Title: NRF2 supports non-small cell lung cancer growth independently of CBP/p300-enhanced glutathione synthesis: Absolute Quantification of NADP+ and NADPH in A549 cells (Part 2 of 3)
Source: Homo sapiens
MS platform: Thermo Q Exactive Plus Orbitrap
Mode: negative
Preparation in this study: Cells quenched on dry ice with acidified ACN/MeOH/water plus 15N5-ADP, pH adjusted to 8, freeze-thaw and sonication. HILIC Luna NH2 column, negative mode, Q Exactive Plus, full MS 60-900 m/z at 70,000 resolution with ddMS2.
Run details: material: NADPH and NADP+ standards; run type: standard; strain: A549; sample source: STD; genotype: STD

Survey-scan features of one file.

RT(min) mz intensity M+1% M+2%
0.68 383.015 4.1e4 - -
0.68 131.036 4.1e4 - -
0.68 273.098 4.0e4 - -
0.68 95.953 3.7e4 - -
0.68 193.087 3.5e4 - -
0.68 136.969 3.1e4 - -
0.69 242.176 3.9e5 - -
0.69 249.970 2.7e5 - -
0.69 199.007 2.4e5 - -
0.69 107.025 1.7e5 - -
0.69 207.030 1.7e5 - -
0.69 94.030 1.6e5 - -
0.69 86.000 1.3e5 - -
0.69 302.999 1.2e5 - -
0.69 62.245 1.0e5 - -
0.69 162.023 7.0e4 - -
0.69 155.035 7.0e4 - -
0.69 165.056 6.5e4 - -
0.69 195.030 6.2e4 - -
0.69 182.010 6.0e4 - -
0.69 93.035 5.7e4 - -
0.69 162.020 5.7e4 - -
0.69 233.082 5.6e4 - -
0.69 169.051 5.6e4 - -
0.69 227.093 4.7e4 - -
0.69 151.077 4.5e4 - -
0.69 191.072 4.5e4 - -
0.69 485.312 4.4e4 - -
0.69 152.036 4.1e4 - -
0.69 119.025 3.7e4 - -
0.69 241.108 3.6e4 - -
0.69 237.040 3.4e4 - -
0.69 156.991 1.3e6 6 7
0.69 132.982 1.2e6 - -
0.69 68.996 9.0e5 - -
0.69 80.965 3.7e5 - -
0.69 224.993 2.2e5 - -
0.69 199.988 1.8e5 - -
0.69 171.103 1.5e5 - -
0.69 206.980 1.4e5 - -
0.69 193.014 1.2e5 - -
0.69 181.992 9.9e4 - -
0.69 448.997 9.0e4 - -
0.69 193.050 8.6e4 - -
0.69 215.093 7.6e4 - -
0.69 138.020 7.4e4 - -
0.69 169.087 6.6e4 - -
0.69 219.030 6.1e4 - -
0.69 199.098 6.1e4 - -
0.69 578.991 6.0e4 - -
0.69 183.103 6.0e4 - -
0.69 167.035 5.8e4 - -
0.69 441.018 5.5e4 - -
0.69 205.014 5.4e4 - -
0.69 264.946 5.4e4 - -
0.69 213.077 5.2e4 - -
0.69 231.030 5.1e4 - -
0.69 187.061 4.9e4 - -
0.69 346.961 4.7e4 - -
0.69 183.066 4.4e4 - -
0.69 161.061 4.3e4 - -
0.69 187.098 4.2e4 - -
0.69 71.044 3.8e4 - -
0.69 665.916 3.8e4 - -
0.69 225.113 3.5e4 - -
0.69 245.046 3.3e4 - -
0.70 360.977 7.2e5 9 -
0.70 538.999 3.9e5 19 -
0.70 532.982 3.0e5 17 -
0.70 179.035 2.1e5 - -
0.70 314.981 1.8e5 - -
0.70 188.972 1.7e5 - -
0.70 133.992 1.5e5 - -
0.70 165.020 1.4e5 - -
0.70 219.999 1.4e5 - -
0.70 191.035 7.7e4 - -
0.70 149.025 7.2e4 - -
0.70 396.983 6.8e4 - -
0.70 407.281 6.5e4 - -
0.70 173.013 6.3e4 - -
0.70 62.986 6.3e4 - -
0.70 160.019 6.2e4 - -
0.70 233.045 5.1e4 - -
0.70 622.005 4.4e4 - -
0.70 177.056 4.3e4 - -
0.70 215.995 4.2e4 - -
0.70 147.046 4.0e4 - -
0.70 167.072 3.1e4 - -
0.70 456.996 1.1e6 14 -
0.70 359.015 2.3e5 25 18
0.70 332.982 2.3e5 - -
0.70 378.985 2.1e5 - -
0.70 414.985 1.9e5 - -
0.70 442.980 1.9e5 - -
0.70 614.985 1.9e5 - -
0.70 96.977 1.8e5 - -
0.70 496.988 1.7e5 - -
0.70 126.905 1.6e5 - -
0.70 178.985 1.6e5 - -
0.70 129.056 1.3e5 - -
